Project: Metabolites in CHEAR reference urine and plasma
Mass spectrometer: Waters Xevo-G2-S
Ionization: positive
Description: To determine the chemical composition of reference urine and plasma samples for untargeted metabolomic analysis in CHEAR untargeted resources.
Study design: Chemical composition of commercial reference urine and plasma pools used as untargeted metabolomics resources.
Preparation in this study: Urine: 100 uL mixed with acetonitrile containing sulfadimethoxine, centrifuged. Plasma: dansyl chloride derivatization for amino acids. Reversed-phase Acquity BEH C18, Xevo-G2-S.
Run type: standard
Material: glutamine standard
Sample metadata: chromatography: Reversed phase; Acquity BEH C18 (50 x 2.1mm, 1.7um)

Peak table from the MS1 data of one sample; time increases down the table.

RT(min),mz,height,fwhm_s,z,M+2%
2.70,251.057,2.9e2,4,-,-
2.70,292.018,2.7e2,15,-,-
2.72,255.014,1.1e3,13,-,-
2.72,312.003,7.6e2,12,-,-
2.72,171.096,5.1e2,10,-,-
2.72,556.145,4.9e2,8,-,-
2.72,90.521,4.4e2,5,-,-
2.72,1113.495,4.3e2,13,-,-
2.72,175.029,4.1e2,14,-,-
2.72,251.991,2.9e2,19,-,-
2.72,158.931,2.4e2,23,-,-
2.72,144.980,1.9e2,13,-,-
2.73,130.968,7.8e2,21,-,-
2.73,270.002,5.4e2,8,-,-
2.73,171.145,3.5e2,16,-,-
2.73,303.874,2.1e2,7,-,-
2.75,255.011,1.5e3,20,-,-
2.75,279.084,1.2e3,7,-,-
2.75,178.125,9.6e2,18,-,-
2.75,154.065,7.4e2,11,-,-
2.75,174.956,4.8e2,21,-,-
2.75,390.076,4.0e2,6,-,-
2.75,251.076,3.7e2,14,-,-
2.75,194.523,3.3e2,18,-,-
2.75,322.887,2.9e2,8,-,-
2.75,176.931,2.7e2,14,-,-
2.75,413.096,2.5e2,9,-,-
2.75,155.076,2.4e2,21,-,-
2.75,296.863,2.2e2,12,-,-
2.77,271.047,1.3e3,25,-,-
2.77,182.990,1.0e3,7,-,-
2.77,184.035,6.9e2,10,-,-
2.77,340.966,4.2e2,13,-,-
2.77,291.027,3.8e2,16,-,-
2.77,557.171,3.7e2,9,-,-
2.77,195.540,3.3e2,10,-,-
2.77,269.987,3.2e2,7,-,-
2.77,135.990,1.9e2,18,-,-
2.77,292.031,1.8e2,9,-,-
2.78,236.071,1.0e3,10,-,-
2.78,578.221,6.7e2,8,-,-
2.78,236.940,6.0e2,7,-,-
2.78,275.063,5.6e2,13,-,-
2.78,178.131,5.2e2,12,-,-
2.78,280.095,5.1e2,26,-,-
2.78,184.028,3.9e2,9,-,-
2.78,350.956,3.2e2,11,-,-
2.78,156.967,3.1e2,36,-,-
2.78,135.994,3.0e2,8,-,-
2.78,597.057,2.9e2,7,-,-
2.78,301.526,2.9e2,7,-,-
2.78,364.015,2.1e2,13,-,-
2.78,130.158,1.6e2,8,-,-
2.80,501.103,8.4e2,14,-,-
2.80,175.032,4.8e2,6,-,-
2.80,259.035,4.7e2,12,-,-
2.80,271.015,4.3e2,12,-,-
2.80,286.880,3.5e2,21,-,-
2.80,274.015,3.5e2,11,-,-
2.80,597.070,3.0e2,8,-,-
2.80,396.975,2.5e2,5,-,-
2.80,501.083,2.2e2,6,-,-
2.82,141.961,1.2e3,8,-,-
2.82,184.984,7.7e2,32,-,-
2.82,194.105,5.3e2,7,-,-
2.82,286.890,4.4e2,12,-,-
2.82,293.856,3.6e2,7,-,-
2.82,176.957,3.4e2,9,-,-
2.82,171.994,3.4e2,15,-,-
2.82,271.998,3.0e2,8,-,-
2.84,102.035,1.3e3,30,-,-
2.84,273.032,1.3e3,21,-,-
2.84,172.956,6.4e2,40,-,-
2.84,372.079,6.2e2,15,-,-
2.84,177.968,4.2e2,19,-,-
2.84,254.979,3.2e2,16,-,-
2.84,112.022,2.1e2,22,-,-
2.86,157.087,1.3e3,66,-,-
2.86,557.202,7.2e2,9,-,-
2.86,167.002,6.0e2,6,-,-
2.86,559.288,5.9e2,16,-,-
2.86,569.071,4.2e2,19,-,-
2.86,171.149,4.1e2,25,-,-
2.86,255.022,3.9e2,8,-,-
2.86,156.078,3.7e2,10,-,-
2.86,195.029,2.8e2,6,-,-
2.86,278.525,2.4e2,10,-,-
2.86,115.060,1.6e2,15,-,-
2.87,252.024,9.7e2,14,-,-
2.87,312.008,7.5e2,32,-,-
2.87,186.947,6.8e2,8,-,-
2.87,1133.526,6.6e2,5,1,42
2.87,184.040,5.3e2,10,-,-
2.87,288.919,5.1e2,9,-,-
2.87,159.971,4.6e2,6,-,-
2.87,128.063,3.8e2,21,-,-
2.87,168.082,3.7e2,16,-,-
2.87,184.965,3.3e2,14,-,-
2.87,342.954,2.9e2,16,-,-
2.87,181.987,2.4e2,9,-,-
2.87,575.764,2.3e2,8,-,-
2.89,271.050,9.4e2,8,-,-
2.89,184.991,6.7e2,17,-,-
2.89,558.238,4.6e2,9,-,-
2.89,171.106,4.3e2,11,-,-
2.89,575.244,3.9e2,19,-,-
2.89,186.983,3.9e2,8,-,-
2.89,172.078,3.8e2,5,-,-
2.89,301.079,3.6e2,15,-,-
2.89,194.019,2.5e2,9,-,-
2.89,280.109,2.2e2,11,-,-
2.89,503.953,2.0e2,10,-,-
2.91,194.120,1.4e3,16,-,-
2.91,273.020,3.9e2,7,-,-
2.91,236.946,3.9e2,9,-,-
2.91,437.246,3.4e2,11,-,-
2.91,222.110,2.9e2,9,-,-
2.91,392.815,2.7e2,4,-,-
2.91,138.996,2.4e2,7,-,-
2.91,1149.478,2.0e2,10,-,-
2.92,1111.602,1.2e3,18,-,-
2.92,275.054,9.4e2,5,-,-
2.92,501.120,9.0e2,3,-,-
2.92,1113.525,8.3e2,9,-,-
2.92,159.962,6.0e2,8,-,-
2.92,390.036,4.5e2,22,-,-
2.92,293.851,4.2e2,7,-,-
2.92,547.092,4.2e2,8,-,-
2.92,290.000,4.0e2,6,-,-
2.92,112.016,3.6e2,13,-,-
2.92,557.178,2.8e2,11,-,-
2.92,525.090,2.6e2,10,-,-
2.92,538.257,2.5e2,11,-,-
2.92,276.045,2.5e2,11,-,-
2.92,173.109,2.3e2,7,-,-
2.94,139.979,7.8e2,9,-,-
2.94,252.009,6.9e2,7,-,-
2.94,1134.574,4.3e2,11,-,-
2.94,397.187,3.9e2,12,-,-
2.94,195.544,3.8e2,25,-,-
2.94,336.020,3.8e2,7,-,-
2.94,191.520,3.0e2,26,-,-
2.94,1135.549,3.0e2,9,-,-
2.94,171.100,2.9e2,7,-,-
2.94,140.995,2.8e2,9,-,-
2.94,502.131,2.6e2,7,-,-
2.94,184.534,2.6e2,8,-,-
2.94,556.067,2.1e2,13,-,-
2.96,157.091,1.2e3,8,-,-
2.96,279.108,9.0e2,10,-,-
2.96,111.024,6.4e2,7,-,-
2.96,257.009,5.4e2,24,-,-
2.96,167.123,4.2e2,7,-,-
2.96,110.022,3.6e2,21,-,-
2.96,391.072,3.4e2,8,-,-
2.96,167.113,2.8e2,8,-,-
2.96,598.073,2.7e2,9,-,-
2.96,569.050,2.7e2,5,-,-
2.96,130.961,2.4e2,11,-,-
2.96,600.231,2.0e2,8,-,-
2.98,290.035,1.3e3,12,-,-
2.98,141.961,7.5e2,4,-,-
2.98,174.962,5.1e2,6,-,-
2.98,579.237,4.0e2,9,-,-
2.98,327.986,3.7e2,14,-,-
2.98,297.044,2.4e2,11,-,-
2.98,481.265,1.8e2,7,-,-
2.98,139.968,1.7e2,6,-,-
3.00,186.538,6.1e2,9,-,-
3.00,259.021,5.9e2,5,-,-
3.00,253.039,3.5e2,7,-,-
3.00,297.610,3.2e2,9,-,-
3.00,172.978,2.1e2,8,-,-
3.01,1112.471,7.6e2,15,-,-
3.01,351.002,6.2e2,8,-,-
3.01,437.235,5.4e2,7,-,-
3.01,148.978,5.0e2,50,-,-
3.01,195.530,4.9e2,13,-,-
3.01,1134.541,4.8e2,4,-,-
3.01,158.943,4.8e2,11,-,-
3.01,301.527,4.7e2,6,-,-
3.01,557.190,4.2e2,18,-,-
3.01,176.964,3.9e2,17,-,-
3.01,377.049,3.7e2,12,-,-
3.01,217.104,2.9e2,14,-,-
3.01,1134.482,2.6e2,18,-,-
3.01,582.078,1.7e2,8,-,-
3.03,194.117,1.3e3,12,-,-
3.03,178.125,8.9e2,12,-,-
3.03,184.035,8.0e2,12,-,-
3.03,557.220,7.6e2,14,-,-
3.03,159.970,7.6e2,15,-,-
3.03,390.049,7.1e2,13,-,-
3.03,130.966,5.7e2,16,-,-
3.03,205.959,3.8e2,19,-,-
3.03,597.061,3.5e2,10,-,-
3.03,175.037,3.4e2,13,-,-
3.03,194.520,2.8e2,7,-,-
3.05,340.958,6.3e2,16,-,-
3.05,144.986,5.3e2,7,-,-
